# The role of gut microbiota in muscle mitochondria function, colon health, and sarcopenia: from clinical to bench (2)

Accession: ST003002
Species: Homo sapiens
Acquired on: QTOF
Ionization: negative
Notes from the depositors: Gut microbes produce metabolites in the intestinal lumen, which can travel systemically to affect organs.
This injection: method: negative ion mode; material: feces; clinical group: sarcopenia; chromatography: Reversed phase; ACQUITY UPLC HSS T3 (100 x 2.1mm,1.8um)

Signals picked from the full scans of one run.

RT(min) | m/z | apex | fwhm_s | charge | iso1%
5.55 | 674.339 | 3.1e2 | 5 | - | -
5.55 | 499.916 | 2.7e2 | 3 | - | -
5.56 | 456.269 | 5.9e2 | 5 | - | -
5.56 | 387.107 | 4.5e2 | 2 | - | -
5.56 | 457.278 | 3.9e2 | 10 | - | -
5.56 | 647.319 | 2.8e2 | 3 | - | -
5.57 | 611.343 | 8.8e2 | 5 | 1 | 45
5.57 | 191.035 | 5.3e2 | 3 | - | -
5.57 | 383.206 | 3.7e2 | 13 | - | -
5.57 | 393.192 | 3.0e2 | 3 | - | -
5.58 | 312.137 | 5.3e2 | 2 | - | -
5.58 | 981.012 | 2.8e2 | 4 | - | -
5.59 | 276.160 | 1.2e3 | 3 | - | -
5.59 | 437.001 | 4.6e2 | 2 | - | -
5.60 | 429.194 | 5.0e2 | 5 | - | -
5.60 | 367.211 | 4.5e2 | 5 | - | -
5.60 | 641.316 | 3.9e2 | 6 | - | -
5.60 | 339.154 | 3.0e2 | 2 | - | -
5.61 | 127.113 | 7.7e2 | 35 | - | -
5.61 | 673.342 | 3.7e2 | 2 | - | -
5.62 | 197.117 | 5.5e2 | 2 | - | -
5.62 | 253.827 | 3.1e2 | 8 | - | -
5.62 | 268.953 | 2.9e2 | 5 | - | -
5.63 | 327.217 | 6.6e2 | 11 | - | -
5.65 | 487.236 | 7.0e2 | 6 | - | -
5.65 | 178.834 | 6.4e2 | 130 | - | -
5.65 | 441.246 | 4.2e2 | 8 | - | -
5.65 | 467.267 | 3.9e2 | 7 | - | -
5.65 | 363.941 | 3.3e2 | 14 | - | -
5.65 | 172.994 | 8.0e2 | 5 | - | -
5.66 | 465.284 | 4.3e2 | 32 | - | -
5.66 | 488.242 | 3.9e2 | 4 | - | -
5.67 | 439.243 | 6.0e2 | 6 | - | -
5.67 | 413.199 | 3.0e2 | 3 | - | -
5.68 | 423.273 | 5.0e2 | 4 | - | -
5.68 | 125.874 | 3.3e2 | 17 | - | -
5.69 | 217.850 | 4.4e2 | 40 | - | -
5.69 | 201.834 | 8.5e2 | 45 | - | -
5.69 | 119.947 | 3.7e2 | 33 | - | -
5.70 | 391.249 | 4.3e2 | 2 | - | -
5.71 | 440.275 | 9.1e2 | 4 | - | -
5.71 | 409.189 | 5.5e2 | 6 | - | -
5.71 | 641.317 | 4.6e2 | 6 | - | -
5.71 | 369.227 | 3.2e2 | 19 | - | -
5.71 | 589.169 | 3.1e2 | 2 | - | -
5.72 | 413.255 | 1.1e3 | 6 | - | -
5.72 | 391.178 | 3.3e2 | 4 | - | -
5.73 | 427.231 | 3.6e2 | 4 | - | -
5.73 | 216.881 | 3.2e2 | 8 | - | -
5.74 | 218.079 | 5.8e2 | 2 | - | -
5.74 | 674.335 | 4.3e2 | 4 | - | -
5.74 | 397.221 | 2.5e2 | 5 | - | -
5.74 | 183.139 | 8.1e2 | 5 | - | -
5.74 | 414.258 | 2.6e2 | 4 | - | -
5.75 | 443.256 | 1.2e3 | 4 | 1 | 28
5.75 | 611.343 | 1.1e3 | 4 | 1 | 42
5.75 | 364.940 | 9.3e2 | 3 | - | -
5.75 | 470.275 | 6.2e2 | 3 | - | -
5.75 | 366.937 | 6.0e2 | 2 | - | -
5.75 | 116.050 | 5.3e2 | 2 | - | -
5.75 | 160.110 | 4.3e2 | 2 | - | -
5.75 | 220.094 | 4.0e2 | 2 | - | -
5.76 | 299.128 | 8.5e2 | 3 | - | -
5.76 | 341.196 | 6.7e2 | 5 | - | -
5.76 | 362.124 | 4.5e2 | 2 | - | -
5.76 | 249.110 | 2.9e2 | 2 | - | -
5.77 | 445.189 | 1.2e3 | 3 | - | -
5.77 | 565.282 | 6.0e2 | 6 | - | -
5.78 | 527.319 | 2.5e2 | 6 | - | -
5.79 | 641.352 | 7.8e2 | 4 | 1 | 43
5.79 | 443.173 | 6.3e2 | 3 | - | -
5.79 | 299.186 | 5.2e2 | 2 | - | -
5.79 | 315.134 | 3.8e2 | 3 | - | -
5.79 | 187.096 | 3.7e2 | 3 | - | -
5.79 | 483.294 | 3.4e2 | 8 | - | -
5.79 | 435.237 | 2.5e2 | 3 | - | -
5.79 | 371.189 | 4.1e2 | 3 | - | -
5.80 | 203.832 | 6.0e2 | 48 | - | -
5.80 | 351.067 | 3.5e2 | 2 | - | -
5.80 | 245.895 | 3.4e2 | 3 | - | -
5.80 | 179.841 | 3.1e2 | 17 | - | -
5.80 | 981.014 | 2.4e2 | 8 | - | -
5.81 | 413.200 | 5.7e2 | 4 | - | -
5.81 | 423.237 | 2.8e2 | 6 | - | -
5.82 | 425.253 | 3.5e2 | 18 | - | -
5.82 | 283.133 | 2.6e2 | 2 | - | -
5.83 | 635.306 | 3.8e2 | 3 | - | -
5.84 | 429.194 | 5.3e2 | 8 | - | -
5.85 | 423.974 | 7.4e2 | 3 | - | -
5.85 | 461.948 | 5.8e2 | 3 | - | -
5.85 | 253.123 | 4.3e2 | 3 | - | -
5.85 | 470.275 | 4.0e2 | 2 | - | -
5.85 | 409.188 | 3.9e2 | 7 | - | -
5.86 | 551.267 | 5.7e2 | 7 | - | -
5.86 | 395.078 | 4.2e2 | 2 | - | -
5.86 | 342.098 | 4.0e2 | 2 | - | -
5.86 | 254.948 | 2.9e2 | 3 | - | -
5.87 | 514.283 | 4.9e2 | 4 | - | -
5.87 | 513.340 | 4.3e2 | 6 | - | -
5.87 | 457.279 | 2.7e2 | 5 | - | -
